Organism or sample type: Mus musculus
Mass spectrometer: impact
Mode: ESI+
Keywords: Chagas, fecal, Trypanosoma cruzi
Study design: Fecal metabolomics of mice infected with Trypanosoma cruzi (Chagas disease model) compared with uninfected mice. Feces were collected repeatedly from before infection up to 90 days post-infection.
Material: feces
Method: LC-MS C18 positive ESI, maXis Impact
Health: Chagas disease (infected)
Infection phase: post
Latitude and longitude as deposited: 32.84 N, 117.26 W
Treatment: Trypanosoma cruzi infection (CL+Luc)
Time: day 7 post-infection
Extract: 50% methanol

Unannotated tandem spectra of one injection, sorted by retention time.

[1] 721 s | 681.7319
strong (>30%): 117.096 133.091 177.113 410.262 417.266 424.271 438.285 446.282 468.304 555.364 562.371 606.392 620.409 679.462

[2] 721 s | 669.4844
strong (>30%): 665.958 666.208 666.458 666.709 666.953 667.204 667.451
medium (5-30%): 226.957 395.258 439.280 468.298 526.345 562.370 667.705

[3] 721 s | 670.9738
strong (>30%): 99.087 117.096 395.759 410.260 447.288 475.808 482.321 497.322 548.356 577.378 591.388 612.423 667.453 669.428

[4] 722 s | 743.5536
strong (>30%): 117.096 380.250 409.269 438.290 447.294 467.312 496.332 505.337 525.355 563.380 621.422 679.460 737.505 740.507

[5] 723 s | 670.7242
strong (>30%): 177.115 410.265 424.276 446.284 446.792 461.297 468.302 504.330 511.337 533.358 555.367 584.380 667.202 667.444

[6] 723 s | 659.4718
strong (>30%): 655.938 656.196 656.441 656.693
medium (5-30%): 389.252 395.255 409.266 438.291 467.310 496.335 554.372 555.366 645.434 656.946

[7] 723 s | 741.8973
strong (>30%): 117.096 380.252 389.254 409.270 438.291 447.295 467.312 496.332 505.337 525.354 563.377 621.416 679.463 737.503

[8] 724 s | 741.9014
strong (>30%): 380.248 389.253 409.269 438.290 447.294 467.312 467.812 496.332 505.338 525.352 563.378 621.417 679.459 737.505

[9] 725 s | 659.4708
strong (>30%): 117.096 380.249 395.254 410.261 438.294 453.291 482.314 569.383 583.392 621.420 655.942 656.190 656.442 656.697

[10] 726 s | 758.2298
strong (>30%): 117.096 233.179 409.267 431.284 438.292 447.294 460.302 467.313 489.322 491.321 496.332 518.345 607.406 723.489

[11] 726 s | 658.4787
strong (>30%): 117.096 175.138 409.266 417.265 424.276 453.291 504.324 525.356 540.356 655.685 655.938 656.189 656.438 656.689

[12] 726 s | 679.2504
strong (>30%): 99.086 117.095 175.136 409.269 438.288 467.309 496.333 563.373 659.444 659.696 659.947 676.961 677.410 677.460
